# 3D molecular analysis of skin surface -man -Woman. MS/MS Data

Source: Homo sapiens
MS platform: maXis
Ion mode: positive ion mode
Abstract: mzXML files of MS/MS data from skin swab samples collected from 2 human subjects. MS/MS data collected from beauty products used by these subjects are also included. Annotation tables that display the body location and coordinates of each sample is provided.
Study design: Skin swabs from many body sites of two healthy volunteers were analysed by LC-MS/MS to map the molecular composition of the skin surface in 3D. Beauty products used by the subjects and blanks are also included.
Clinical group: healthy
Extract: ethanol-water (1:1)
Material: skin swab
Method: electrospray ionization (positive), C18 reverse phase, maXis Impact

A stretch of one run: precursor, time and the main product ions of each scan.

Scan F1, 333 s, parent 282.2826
- 282.2791	10000
- 264.2650	1895
- 195.1104	1295
- 265.2472	1079
- 163.1499	1055
- 252.2659	1055
- 242.9619	1007
- 111.1161	959
- 155.1473	911
- 239.0970	887
- 243.0146	863
- 221.0295	839
- 280.1918	839
- 221.1094	792
- 268.2764	695
- 169.1260	671
- 265.1435	600
- 266.3308	576
- 109.0138	528
- 234.2173	528
- 275.0922	528
- 241.1198	480

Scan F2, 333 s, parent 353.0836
- 351.2817	10000
- 311.1316	8525
- 312.1256	6392
- 351.2197	4836
- 160.0133	4590
- 160.1332	4509
- 151.1089	4426
- 301.3593	4426
- 218.1750	4180
- 313.1236	3689
- 293.2107	3606
- 324.9097	3279
- 313.1945	2869
- 311.0675	2788
- 311.3379	2788
- 303.1514	2705
- 237.1225	2542
- 267.1628	2458
- 267.0294	2377
- 79.8744	2295
- 157.8083	2295
- 193.0893	2213

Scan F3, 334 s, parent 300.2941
- 282.2778	10000
- 283.2793	3455
- 257.2481	1084
- 264.2706	1055
- 253.2697	795
- 177.1643	766
- 121.0975	708
- 175.1465	708
- 247.2488	708
- 265.2742	693
- 282.0771	693
- 81.8698	665
- 262.2772	665
- 103.0758	636
- 239.2325	592
- 135.1245	578
- 212.2374	578
- 264.2177	549
- 125.0958	520
- 137.1305	520
- 241.1724	520
- 215.1873	506

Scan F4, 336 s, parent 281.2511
- 281.2475	10000
- 153.0943	7078
- 266.2885	5978
- 100.0794	5857
- 111.1140	5857
- 226.8782	5489
- 239.1646	5489
- 253.2486	5489
- 265.1045	5125
- 221.0236	4757
- 235.2417	4757
- 263.1996	4635
- 263.2448	4635
- 211.1226	4025
- 246.2296	4025
- 279.2033	4025
- 252.2710	3782
- 221.2218	3660
- 222.1611	3660
- 252.1130	3660
- 208.1779	3050
- 223.0904	2928

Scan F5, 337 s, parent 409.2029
- 409.1984	10000
- 367.8391	954
- 407.2356	853
- 223.2568	795
- 375.6970	737
- 247.0076	679
- 327.1264	650
- 228.1116	621
- 373.2825	592
- 391.2368	592
- 295.1593	578
- 191.1776	564
- 377.2178	564
- 386.1522	564
- 314.8870	549
- 393.2705	549
- 187.1162	535
- 407.1955	535
- 312.2407	520
- 361.1979	520
- 407.3284	520
- 188.9964	506

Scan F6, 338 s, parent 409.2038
- 409.1998	10000
- 273.1055	1656
- 372.1532	1625
- 289.1426	1592
- 319.1887	1592
- 357.1778	1497
- 371.2325	1497
- 407.3367	1497
- 327.1518	1465
- 407.2724	1465
- 209.0833	1433
- 347.1475	1433
- 257.0535	1401
- 324.1174	1401
- 268.3220	1338
- 367.3395	1338
- 144.1602	1274
- 91.9577	1242
- 157.0816	1242
- 319.1247	1242
- 364.1655	1210
- 351.2118	1146

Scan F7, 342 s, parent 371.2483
- 255.2321	10000
- 327.6594	6204
- 328.1783	6204
- 147.1140	5975
- 171.1005	5975
- 109.1031	5862
- 105.0712	5745
- 256.2278	5633
- 318.1904	5633
- 369.2539	5633
- 206.0900	5515
- 277.0280	5515
- 351.2603	5515
- 211.2122	5286
- 278.0407	5286
- 286.0883	5173
- 112.9739	5056
- 262.9349	5056
- 280.1118	5056
- 315.3040	5056
- 254.8440	4944
- 268.2552	4827

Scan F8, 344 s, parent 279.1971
- 221.1155	10000
- 235.1686	9831
- 196.1431	8300
- 260.1385	8300
- 263.1998	7793
- 155.1424	6948
- 221.0859	6779
- 109.1012	6606
- 102.0902	6437
- 218.1105	6099
- 233.0677	6099
- 232.0723	5930
- 123.0764	5761
- 277.1790	5761
- 260.9641	5423
- 244.1328	5085
- 99.9541	4744
- 135.0829	4744
- 129.0641	2203
- 195.1300	1525

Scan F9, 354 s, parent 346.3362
- 346.3313	10000
- 328.3155	5210
- 310.3156	4370
- 289.1550	3953
- 155.9686	3174
- 255.2442	2935
- 311.3200	2815
- 344.3159	2815
- 275.9209	2754
- 211.0010	2576
- 257.2383	2455
- 298.3164	2455
- 344.3831	2455
- 233.0885	2395
- 327.9330	2395
- 302.9883	2335
- 327.2008	2335
- 140.0374	2275
- 198.0621	2275
- 326.2020	2275
- 329.2930	2275
- 223.1408	2216

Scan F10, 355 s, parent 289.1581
- 133.0871	10000
- 289.1549	9667
- 273.2204	9550
- 160.1373	9209
- 151.0500	7504
- 231.0060	6367
- 132.9586	5796
- 144.0977	5000
- 147.1163	4775
- 287.0786	4663
- 277.0956	4548
- 140.1057	4433
- 265.2048	4433
- 287.2030	4321
- 233.0915	3638
- 248.9913	3525
- 235.7484	3296
- 140.1246	2615
- 161.0544	1137
- 140.1599	1023
- 206.1184	1023

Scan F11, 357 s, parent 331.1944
- 253.2123	10000
- 135.0780	5547
- 313.1817	4766
- 316.1806	4688
- 209.9616	4609
- 277.2689	4531
- 297.3341	4062
- 97.0292	3984
- 240.9928	3984
- 327.0183	3828
- 272.2213	3516
- 170.0484	3438
- 200.0526	3281
- 169.1206	3203
- 130.9994	2969
- 254.2172	2969
- 278.0239	2891
- 289.1575	2812
- 307.9229	2812
- 329.0835	2656
- 268.7717	2578
- 293.2069	2578

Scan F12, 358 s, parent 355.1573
- 355.1530	10000
- 338.3425	1294
- 296.3023	1093
- 353.3020	903
- 293.2160	879
- 313.1849	855
- 331.1842	772
- 314.1853	689
- 91.0526	653
- 96.0906	653
- 300.9791	653
- 166.1012	629
- 243.2253	629
- 161.1074	618
- 297.2003	618
- 299.2692	618
- 269.2449	594
- 265.2598	558
- 246.2356	534
- 141.0707	522
- 332.2063	522
- 142.1292	487

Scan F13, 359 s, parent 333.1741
- 253.2126	10000
- 254.2160	6167
- 136.1091	3684
- 236.1090	3684
- 314.1881	3533
- 253.0869	3083
- 331.1881	3083
- 217.1970	2856
- 253.8599	2856
- 212.8840	2781
- 290.1516	2781
- 115.0540	2482
- 315.2613	2406
- 331.1118	2330
- 217.0357	2256
- 259.2466	2256
- 313.1826	2030
- 285.8828	1954
- 187.9173	1880
- 331.0285	1804
- 115.0348	1730
- 331.3835	677

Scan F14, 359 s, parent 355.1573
- 313.1861	10000
- 353.3085	7403
- 338.3436	4935
- 296.2954	4468
- 300.0649	3601
- 331.1909	3601
- 242.1093	3467
- 352.2041	3200
- 137.1279	3066
- 200.2272	3066
- 173.0875	3001
- 210.1202	3001
- 293.2096	3001
- 303.3035	3001
- 195.1157	2934
- 239.9251	2867
- 314.1797	2867
- 174.1757	2800
- 199.1389	2800
- 297.2895	2800
- 332.1968	2800
- 319.1421	2733

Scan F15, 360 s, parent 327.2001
- 285.2759	10000
- 325.2358	9478
- 325.3188	8882
- 327.1959	5298
- 281.2939	5151
- 143.0345	4180
- 287.2876	3806
- 166.0807	3730
- 292.2127	3508
- 139.0829	3284
- 163.1141	3284
- 242.1124	3208
- 267.2698	3208
- 111.0929	3135
- 152.0691	3135
- 268.2695	3135
- 169.1931	3059
- 185.0585	3059
- 225.0502	3059
- 325.1457	2986
- 125.1156	2910
- 167.0901	2910

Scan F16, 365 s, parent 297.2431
- 297.2391	10000
- 237.1988	1810
- 160.1339	1718
- 253.1501	1687
- 169.0869	1626
- 273.1709	1626
- 263.1379	1411
- 149.0098	1320
- 133.0986	1257
- 162.1385	1257
- 239.0997	1257
- 183.0983	1227
- 247.1670	1227
- 257.2606	1227
- 265.1852	1227
- 181.1754	1104
- 149.1337	1074
- 187.1705	1043
- 219.2135	1043
- 278.2263	1043
- 280.3080	1043
- 197.0495	889

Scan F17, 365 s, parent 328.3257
- 310.3101	10000
- 311.3105	1931
- 285.2822	1604
- 280.2977	997
- 171.1684	919
- 101.9191	857
- 295.1999	841
- 196.2317	795
- 221.2361	795
- 313.1811	795
- 258.1036	779
- 292.3049	748
- 312.3259	732
- 207.1537	717
- 267.2669	717
- 261.1658	685
- 97.0996	670
- 177.0102	670
- 187.1295	670
- 313.2079	638
- 293.3070	623
- 137.1371	608

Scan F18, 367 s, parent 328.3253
- 310.3102	10000
- 311.3153	3311
- 285.2827	1283
- 313.2716	1092
- 312.3243	1022
- 211.2496	884
- 271.1519	867
- 274.2607	867
- 216.1074	849
- 149.1289	832
- 255.2855	832
- 313.1795	815
- 171.1113	745
- 184.0847	728
- 280.3053	728
- 309.2377	728
- 143.0869	693
- 253.2198	693
- 293.3057	676
- 313.3174	676
- 239.2290	659
- 328.3233	659

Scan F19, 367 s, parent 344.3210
- 163.0762	10000
- 283.2666	6797
- 298.1754	5095
- 189.2070	4908
- 250.8284	4624
- 273.0558	4153
- 123.1203	4059
- 240.2271	3774
- 98.8943	3680
- 327.2342	3585
- 162.0788	3490
- 249.1765	3490
- 105.0344	3398
- 273.2597	3398
- 310.2709	3398
- 341.3467	3398
- 162.0104	2454
- 329.2387	2359
- 227.1268	2170
- 251.9484	2170
- 252.0211	1982
- 327.1874	1510

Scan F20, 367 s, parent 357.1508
- 299.1550	10000
- 226.9798	6775
- 198.0284	6667
- 355.3726	6456
- 338.3439	5809
- 129.1339	5379
- 300.1672	5162
- 245.0130	4949
- 250.2488	4949
- 247.2421	4732
- 96.0886	4624
- 103.0513	4624
- 267.7743	4519
- 323.2434	4519
- 263.1024	4410
- 355.2876	4410
- 321.3072	4194
- 196.1622	3980
- 241.0731	3980
- 263.1444	3872
- 270.2516	3872
- 339.3422	3658

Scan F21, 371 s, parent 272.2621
- 272.2585	10000
- 255.2290	2255
- 143.0654	1869
- 244.0980	1603
- 215.1400	1543
- 256.2274	1425
- 125.1355	1335
- 195.1739	1306
- 133.1054	1246
- 202.0898	1157
- 148.0712	1098
- 193.1912	1098
- 270.3108	1098
- 111.0823	1009
- 211.2052	891
- 239.0596	861
- 163.0733	712
- 127.1089	653
- 128.1678	653
- 153.1211	356

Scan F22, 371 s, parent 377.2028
- 297.2402	10000
- 298.2405	2219
- 377.2010	1130
- 317.0231	446
- 146.0585	438
- 297.1006	414
- 166.1627	406

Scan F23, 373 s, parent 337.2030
- 278.0534	10000
- 335.2210	9690
- 211.8688	8305
- 209.0598	7690
- 280.0180	7690
- 237.1281	7079
- 294.2433	7079
- 295.0461	6921
- 204.1089	6768
- 335.1878	6768
- 299.1380	6616
- 263.2603	6463
- 334.9171	6463
- 236.1699	6305
- 252.1535	6305
- 317.0478	6000
- 239.8354	5847
- 242.2793	5690
- 227.0666	5537
- 277.1795	5537
- 265.7751	5384
- 261.1497	5232

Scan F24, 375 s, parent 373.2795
- 371.1597	10000
- 371.3344	5821
- 309.2743	2328
- 370.7489	2328
- 233.1280	2156
- 371.3890	2156
- 301.0618	2113
- 114.0911	1939
- 217.1177	1896
- 340.0793	1896
- 357.2900	1896
- 261.0759	1853
- 249.0570	1810
- 299.0831	1810
- 255.1010	1767
- 365.9671	1767
- 186.8058	1681
- 219.0661	1681
- 311.2197	1681
- 283.2610	1638
- 335.1796	1638
- 355.2955	1638

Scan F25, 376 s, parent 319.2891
- 317.2075	10000
- 151.0943	4602
- 133.0824	2347
- 226.2278	2207
- 317.1577	2207
- 174.0601	2065
- 263.2346	1925
- 187.9144	1691
- 317.0763	1643
- 225.1098	1549
- 160.1439	1503
- 259.1086	1503
- 261.2463	1315
- 317.1046	1315
- 303.2201	1221
- 317.3952	798
- 312.7187	657
- 317.7073	610
- 317.3669	563

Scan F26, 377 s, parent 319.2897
- 317.2090	10000
- 151.0960	5708
- 133.0686	2349
- 300.1611	2307
- 153.0983	2064
- 257.2540	2064
- 133.0898	1903
- 175.1381	1781
- 317.1116	1741
- 204.0748	1660
- 244.1290	1660
- 95.0885	1620
- 115.9778	1578
- 135.9953	1458
- 107.0713	1417
- 112.9018	1417
- 277.2378	1417
- 278.2161	1417
- 302.2229	1377
- 245.2216	1295
- 254.2498	1215
- 191.0123	1174

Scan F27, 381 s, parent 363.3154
- 363.3104	10000
- 360.7056	5376
- 361.1782	5376
- 292.1815	5161
- 196.1312	4839
- 213.2206	4839
- 195.1197	4409
- 151.1867	4302
- 313.1266	4087
- 287.9080	3979
- 307.1620	3979
- 322.2455	3765
- 278.2357	3655
- 321.2353	3655
- 361.2349	3655
- 297.2306	3440
- 207.1020	3333
- 361.1441	2688
- 294.9569	1290
- 207.7956	1075

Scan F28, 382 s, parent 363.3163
- 190.1358	10000
- 298.1233	10000
- 115.0751	8570
- 317.1751	8096
- 211.1220	7780
- 257.2488	6983
- 361.2576	6983
- 153.0175	6825
- 304.3575	6825
- 308.9468	6825
- 139.0757	6509
- 361.2047	6350
- 133.0846	6189
- 279.1294	6031
- 128.9844	5395
- 250.1476	5237
- 361.3143	5079
- 345.1989	4921
- 283.2605	4763
- 201.1684	3811
- 312.1942	3333
- 169.2083	3015

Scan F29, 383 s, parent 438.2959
- 177.1107	10000
- 428.2654	7346
- 193.1053	6837
- 232.1351	6736
- 279.8413	6428
- 436.3383	6428
- 371.2045	6120
- 254.1417	5918
- 369.1714	5918
- 417.2429	5817
- 276.1551	5712
- 327.2084	5611
- 331.2234	5510
- 409.2696	5409
- 436.7867	5409
- 273.1803	5308
- 362.7228	5308
- 124.0780	5202
- 188.0997	5000
- 221.1383	4897
- 305.2051	4897
- 374.2357	4796

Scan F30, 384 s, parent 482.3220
- 283.2622	10000
- 284.2693	3554
- 402.3503	2156
- 244.0824	2133
- 166.0985	1493
- 125.0131	1470
- 437.1907	1422
- 99.0428	1374
- 167.0077	1374
- 296.2300	1350
- 480.3019	1327
- 124.0807	1304
- 221.1356	1280
- 188.1109	1256
- 245.0908	1256
- 146.0970	1232
- 229.1555	1185
- 133.0842	1161
- 179.2226	1137
- 200.0593	1137
- 361.1975	1137
- 463.2572	1137

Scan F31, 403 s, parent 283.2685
- 171.0251	10000
- 266.1384	9193
- 257.0942	8227
- 123.1157	7098
- 139.1155	7098
- 199.1694	6934
- 103.0754	6612
- 220.9993	5968
- 209.1892	5805
- 214.1893	5646
- 193.9995	5483
- 221.1916	5483
- 205.1563	5322
- 231.1326	5322
- 275.2332	5161
- 119.9152	4839
- 153.1209	4356
- 226.2126	4356

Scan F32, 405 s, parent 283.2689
- 249.1221	10000
- 240.1400	8750
- 221.1023	8212
- 97.0641	8033
- 265.2523	8033
- 156.1121	6603
- 170.1541	6603
- 239.0342	6250
- 167.0688	5891

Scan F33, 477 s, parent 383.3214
- 381.2943	10000
- 338.3438	1803
- 155.1610	1447
- 344.1888	1396
- 222.8600	1320
- 271.8585	1295
- 272.1112	1295
- 92.0850	1269
- 155.9850	1269
- 257.2047	1269
- 147.0768	1244
- 242.2533	1244
- 337.1516	1244
- 318.9340	1218
- 342.1760	1168
- 230.7354	1142
- 132.8775	1117
- 377.1423	1117
- 186.9898	1091
- 350.7768	1066
- 365.2726	1066
- 262.7297	1041

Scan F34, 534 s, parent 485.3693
- 290.0044	10000
- 448.2256	10000
- 482.8390	8358
- 483.2982	8029
- 121.0244	7704
- 465.2061	7212
- 225.1387	6723
- 483.4125	6723
- 362.4489	6558
- 158.9568	6394
- 384.2793	6394
- 430.9162	6394
- 424.6601	6230
- 226.9458	6066
- 423.9305	5901
- 312.2038	5737
- 315.0231	5737
- 443.1968	5737
- 319.1370	5573
- 385.1732	5573
- 479.8178	5573
- 437.2013	5244

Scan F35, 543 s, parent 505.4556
- 255.2689	10000
- 313.3124	5815
- 117.0909	4119
- 197.2262	3079
- 371.3514	2908
- 175.1347	2871
- 141.1648	2803
- 441.2973	2457
- 101.0972	2318
- 178.1577	2076
- 113.1342	1937
- 200.9617	1903
- 135.0037	1833
- 198.2222	1696
- 193.1447	1661
- 256.2711	1661
- 475.2689	1661
- 195.2092	1626
- 128.1582	1592
- 214.2264	1592
- 111.1175	1558
- 139.1503	1522

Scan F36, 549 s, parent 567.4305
- 430.9178	10000
- 362.9217	7162
- 383.9863	7162
- 552.4600	6913
- 379.9300	6419
- 564.3475	6300
- 270.9820	5806
- 134.9985	5681
- 175.1267	5681
- 272.1933	5556
- 370.7507	5431
- 468.2881	5431
- 232.1341	5309
- 285.9887	5309
- 469.1627	5062
- 565.9086	5062
- 420.2341	4938
- 565.6389	4816
- 370.9346	4569
- 565.3819	4569
- 197.2188	4444
- 309.9836	4444

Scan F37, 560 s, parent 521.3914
- 315.0013	10000
- 270.9852	4661
- 519.3312	4284
- 247.0248	4211
- 517.8374	3684
- 110.0105	3609
- 209.1221	3533
- 415.3289	3533
- 235.1637	3458
- 490.8383	3458
- 518.3356	3307
- 270.3187	3232
- 134.9993	3157
- 519.4072	3157
- 410.4765	3081
- 417.6803	2933
- 271.9800	2858
- 446.0034	2858
- 316.0266	2782
- 434.5171	2782
- 455.3140	2707
- 295.7903	2632

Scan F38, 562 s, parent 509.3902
- 507.3117	10000
- 174.0221	6748
- 507.8161	6165
- 364.8387	5699
- 465.4109	5583
- 280.1660	5467
- 342.0504	5467
- 314.9904	5235
- 377.0220	5235
- 237.2277	4884
- 492.4701	4884
- 265.9518	4768
- 371.9159	4768
- 382.2953	4652
- 507.2033	4652
- 195.2087	4536
- 414.9187	4536
- 329.2435	4305
- 270.9665	4189
- 423.1185	4189
- 135.0081	4070
- 270.8780	4070

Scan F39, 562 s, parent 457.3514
- 376.2342	10000
- 321.8651	7500
- 137.0733	7325
- 345.2135	7325
- 415.2877	7325
- 389.0286	6252
- 394.3612	6252
- 390.9936	6073
- 425.7382	6073
- 373.2411	5893
- 455.2368	5893
- 294.9314	5538
- 416.2452	5359
- 454.9397	5359
- 455.1774	5359
- 157.0379	4821
- 386.9864	4466

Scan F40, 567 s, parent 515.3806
- 513.4165	10000
- 270.9800	7391
- 513.2751	7246
- 513.6076	7246
- 512.3965	6957
- 381.0674	6522
- 314.9898	6377
- 310.0063	6232
- 173.1389	5942
- 448.1620	5797
- 96.0842	5652
- 247.0061	5652
- 309.9818	5652
- 239.0830	5507
- 339.0471	5217
- 487.6560	5217
- 315.0044	5072
- 457.3503	5072
- 142.9373	4928
- 381.3083	4928
- 226.9456	4783
- 447.9093	4783

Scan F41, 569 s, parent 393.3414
- 270.9801	10000
- 260.9525	9422
- 369.3574	9422
- 391.1564	9422
- 302.2700	9229
- 357.8037	9229
- 391.0849	9229
- 327.9347	8843
- 136.8779	8458
- 388.2056	8265
- 158.9642	7691
- 161.8854	7305
- 308.9771	7112
- 389.3395	6920
- 275.1266	6538
- 391.1991	6345
- 325.2053	6153
- 224.0768	5960
- 389.4259	5767
- 391.2305	5574
- 384.2517	5382
- 390.2549	5382

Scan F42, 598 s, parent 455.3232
- 452.3799	10000
- 393.3268	9034
- 452.5132	8310
- 255.1629	7107
- 313.1907	6627
- 271.9765	5782
- 247.0183	5059
- 429.3428	5059
- 366.9553	4819
- 452.7186	4819
- 371.2410	4576
- 388.8562	4576
- 100.1045	4336
- 343.2699	4336
- 371.1528	4214
- 317.9076	4096
- 453.2183	3856
- 453.3031	3856
- 453.5237	3734
- 395.3856	3494
- 382.3344	3251
- 451.3689	3251

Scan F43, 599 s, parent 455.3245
- 455.3181	10000
- 452.5103	4043
- 453.2045	2042
- 453.2412	1595
- 453.5207	1489
- 389.2019	1320
- 425.6772	1213
- 200.2344	1170
- 453.3889	1170
- 451.3905	1107
- 285.0775	1064
- 371.2221	1042
- 253.0600	1021
- 453.2729	936
- 265.9620	915
- 401.1961	915
- 374.9583	851
- 217.1048	830
- 257.2974	830
- 242.2906	787
- 415.2802	766
- 371.1455	745

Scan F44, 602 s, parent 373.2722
- 193.1873	10000
- 268.2677	6665
- 340.1764	6213
- 270.2662	5150
- 371.2334	5150
- 181.2091	4395
- 371.1606	4241
- 119.1141	3332

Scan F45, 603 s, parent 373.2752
- 268.2657	10000
- 283.0048	7469
- 349.1202	6627
- 255.2331	5786
- 256.2355	5662
- 120.0651	5424
- 335.9323	5424
- 261.1452	5303
- 274.8789	4820
- 315.2166	4820
- 370.3561	4700
- 268.9821	4338
- 111.0461	4217
- 371.3179	4217
- 239.0060	4097
- 317.2092	4097
- 361.0934	3493
- 371.4100	3255
- 257.2431	3134
- 370.1876	3134
- 371.1607	3013
- 265.1642	2410

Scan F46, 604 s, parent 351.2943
- 160.1293	10000
- 218.1790	10000
- 284.7754	5107
- 349.1866	4573
- 170.0578	4468
- 118.9015	4362
- 192.0221	3299
- 218.2441	2234
- 298.0948	1808
- 252.0861	958
- 290.0653	532

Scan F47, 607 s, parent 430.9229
- 226.9523	10000
- 158.9629	2281
- 397.2399	1281
- 83.9838	928
- 428.7372	928
- 429.1732	872
- 429.2154	872
- 361.2182	835
- 415.2436	816
- 429.3468	816
- 428.3788	742
- 294.9318	705
- 428.2635	687
- 226.9905	668
- 229.0820	649
- 429.3762	612
- 387.2728	557
- 227.9929	482
